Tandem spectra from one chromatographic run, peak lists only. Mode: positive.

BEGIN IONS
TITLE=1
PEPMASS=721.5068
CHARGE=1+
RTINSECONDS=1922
123.0416 34
137.0574 33
184.0728 35
197.0774 29
357.1454 65
371.1626 100
372.1676 39
469.1983 56
595.3400 41
605.3599 32
END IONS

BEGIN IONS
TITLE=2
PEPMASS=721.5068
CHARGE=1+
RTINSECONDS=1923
585.1251 55
595.4471 98
597.5471 35
636.2674 78
661.4578 74
663.2301 45
677.5478 32
685.6931 29
703.5740 100
704.4884 50
END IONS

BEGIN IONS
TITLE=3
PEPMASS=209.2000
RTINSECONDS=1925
100.0308 3
139.0582 13
148.9619 100
153.0059 4
166.9320 55
182.1194 14
190.9490 87
END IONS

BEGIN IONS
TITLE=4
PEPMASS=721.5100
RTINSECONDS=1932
101.1393 32
197.0774 47
199.1541 29
274.9106 32
290.8880 30
357.1481 52
371.1638 100
469.1950 38
595.3305 65
707.4167 29
END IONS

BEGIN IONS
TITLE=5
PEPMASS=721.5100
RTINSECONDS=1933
585.2932 32
595.3081 52
597.5516 22
636.4752 46
661.5547 73
663.1814 24
675.5316 19
702.3907 32
703.5321 100
704.4193 54
END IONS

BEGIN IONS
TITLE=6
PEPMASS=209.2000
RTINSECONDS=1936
100.1098 2
139.0222 9
148.9244 100
166.9409 60
182.1550 12
190.9613 77
END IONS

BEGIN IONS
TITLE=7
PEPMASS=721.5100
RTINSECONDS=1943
175.1285 42
181.0827 58
184.0740 74
195.0996 69
255.1229 45
357.1465 86
371.1632 97
372.1657 58
469.1960 74
595.3403 100
END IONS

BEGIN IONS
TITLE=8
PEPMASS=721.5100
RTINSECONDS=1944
585.2855 59
595.2759 78
597.4846 38
636.5744 62
660.9647 56
661.6651 77
685.4821 61
702.6452 50
703.4851 100
704.3643 59
END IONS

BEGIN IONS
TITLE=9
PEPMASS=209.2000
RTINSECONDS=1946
139.0885 12
148.9770 100
153.1229 2
166.9714 61
167.9975 3
182.1735 13
189.7742 4
191.0100 92
192.1276 2
END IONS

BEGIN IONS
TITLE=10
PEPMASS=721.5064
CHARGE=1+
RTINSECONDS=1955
585.2101 16
586.1311 11
595.4129 35
636.4121 37
661.5942 32
663.1932 15
702.7327 18
703.6113 39
704.5968 24
721.5071 100
END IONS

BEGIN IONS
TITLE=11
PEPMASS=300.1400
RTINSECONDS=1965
116.1407 11
116.9460 21
134.8878 11
186.1802 56
200.0035 16
240.0595 65
245.0060 15
265.1008 61
282.3314 23
283.1559 100
END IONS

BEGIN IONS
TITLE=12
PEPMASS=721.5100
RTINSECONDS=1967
140.1132 30
142.8479 30
184.0736 49
357.1458 41
371.1623 100
451.7917 30
469.1971 67
498.3723 30
533.5342 30
595.3365 71
END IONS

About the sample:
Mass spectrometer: LTQ Velos ETD
Method: LC-MS/MS lipidomics, positive mode
Run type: pooled QC
Study: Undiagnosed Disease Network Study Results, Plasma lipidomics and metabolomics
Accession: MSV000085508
